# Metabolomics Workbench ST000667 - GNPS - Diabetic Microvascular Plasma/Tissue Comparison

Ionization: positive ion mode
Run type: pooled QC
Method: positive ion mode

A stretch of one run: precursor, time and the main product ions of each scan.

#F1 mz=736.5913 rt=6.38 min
S (over 20%): [595.5115 219.1717 184.0728]
M (5 to 20%): [719.5569 387.2852 282.1803 220.1740 185.0784 127.1552]

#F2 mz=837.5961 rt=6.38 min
S (over 20%): [837.6078 652.5372]
M (5 to 20%): [739.6361 651.5356 649.5198 184.0742]

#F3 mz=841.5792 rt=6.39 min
S (over 20%): [700.5377]
M (5 to 20%): [783.5767 699.5365 656.5690]

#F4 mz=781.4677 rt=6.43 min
S (over 20%): [781.4653 184.0740]
M (5 to 20%): [768.5505 59.0627]
W (up to 5%): [769.5334 759.5756 747.5712 746.5650 735.5757 722.4901 722.4606 721.4633 718.5625 640.5064 598.4943 576.5081 309.2822 262.2509 185.0896 146.9815]

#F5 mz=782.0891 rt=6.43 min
S (over 20%): [184.0735]
M (5 to 20%): [722.4787 722.4667 185.0793]
W (up to 5%): [746.6030 598.4684]

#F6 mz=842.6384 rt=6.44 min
S (over 20%): [784.5813]
M (5 to 20%): [842.6298 657.5696 184.0739]

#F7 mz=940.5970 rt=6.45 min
S (over 20%): [940.5950 746.5629]
M (5 to 20%): [755.5915 184.0743]

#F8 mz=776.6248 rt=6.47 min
S (over 20%): [776.6146 718.5708 591.5302]
M (5 to 20%): [635.5355 184.0739]

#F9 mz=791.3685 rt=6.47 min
S (over 20%): [606.5528 605.5492]
W (up to 5%): [650.5187]

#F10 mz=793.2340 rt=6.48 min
S (over 20%): [184.0736]
M (5 to 20%): [607.5563 125.0005]
W (up to 5%): [790.0444]

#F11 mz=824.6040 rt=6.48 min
S (over 20%): [824.6012 766.5708]
M (5 to 20%): [625.5132 184.0732]
W (up to 5%): [639.5724]

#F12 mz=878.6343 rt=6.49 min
S (over 20%): [878.6456 820.5878]
M (5 to 20%): [861.4045 791.5648 791.4874 781.5809 781.5580 780.6479 780.6208 693.5735 618.5699 606.5533 605.5483 184.0722]
W (up to 5%): [819.5764 792.6036 262.2558]

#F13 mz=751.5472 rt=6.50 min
S (over 20%): [751.5448 734.5721 610.5325 579.5343 184.0746]
M (5 to 20%): [478.3266 185.0794 125.0026]
W (up to 5%): [496.3243]

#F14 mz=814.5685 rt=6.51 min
S (over 20%): [814.5663 755.4955 629.5475]
M (5 to 20%): [631.5054]
W (up to 5%): [754.5950 609.5284]

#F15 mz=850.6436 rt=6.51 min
S (over 20%): [792.5882]
M (5 to 20%): [850.6401 184.0730]

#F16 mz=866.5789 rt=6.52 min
S (over 20%): [866.5745 725.5469 681.5777]
M (5 to 20%): [808.5778]

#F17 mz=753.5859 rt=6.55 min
S (over 20%): [753.5764]
M (5 to 20%): [694.5139 570.5230 478.3281]
W (up to 5%): [735.5748 734.5661 713.4473 625.4216 551.4951 184.0758]

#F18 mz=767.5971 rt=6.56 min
S (over 20%): [626.5215]
M (5 to 20%): [625.5149 340.2928 339.2896 184.0737]

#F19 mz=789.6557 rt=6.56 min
S (over 20%): [731.6062 604.5370]
M (5 to 20%): [605.5486 603.5338 184.0734]

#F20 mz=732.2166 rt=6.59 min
S (over 20%): [184.0734]

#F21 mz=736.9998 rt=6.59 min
S (over 20%): [185.0766 184.0738]
M (5 to 20%): [186.0779]
W (up to 5%): [125.0000]

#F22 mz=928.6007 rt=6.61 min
S (over 20%): [928.5966 734.5666]
M (5 to 20%): [184.0721]

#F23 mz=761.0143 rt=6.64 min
S (over 20%): [758.1451 184.0739]
M (5 to 20%): [496.3398 185.1689 185.0686 184.9618 125.0007 86.0984]
W (up to 5%): [577.5179 184.8641 184.8513]

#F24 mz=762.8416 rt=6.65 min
S (over 20%): [186.0785 185.0766 184.0739]
M (5 to 20%): [760.1441 125.0006]
W (up to 5%): [727.5869]

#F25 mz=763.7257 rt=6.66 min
S (over 20%): [186.0783 185.0768 184.0739]
M (5 to 20%): [761.1448]
W (up to 5%): [187.0809]

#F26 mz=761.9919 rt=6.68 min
S (over 20%): [185.0761 184.0737]
M (5 to 20%): [759.1448 184.9630 125.0006]
W (up to 5%): [184.8509 86.0983]

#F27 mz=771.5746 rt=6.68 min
S (over 20%): [761.5862 760.5834 184.0735]
M (5 to 20%): [763.5889 762.5888 723.4960 599.4981 577.5180 185.0759]
W (up to 5%): [764.5991]

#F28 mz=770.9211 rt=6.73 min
S (over 20%): [762.5854 761.5837 752.6017 629.5401 590.5482 184.0736]
M (5 to 20%): [763.5953 760.5798 572.5405 264.2689 262.2534]
W (up to 5%): [628.5370]

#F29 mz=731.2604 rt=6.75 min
S (over 20%): [712.5962 590.5185 589.5164]
M (5 to 20%): [713.6045 550.5433 549.5426 532.5347 266.2789 265.2731 264.2666 184.0749]
W (up to 5%): [548.5400]

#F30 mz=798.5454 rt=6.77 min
S (over 20%): [787.6031 786.5966 738.4644 184.0733]
M (5 to 20%): [792.5865 788.6119 780.6403 760.5773 749.5074 739.4716 738.4899 657.5866 626.5158 625.5148]
W (up to 5%): [755.4915 749.5279 657.5013 603.5416]
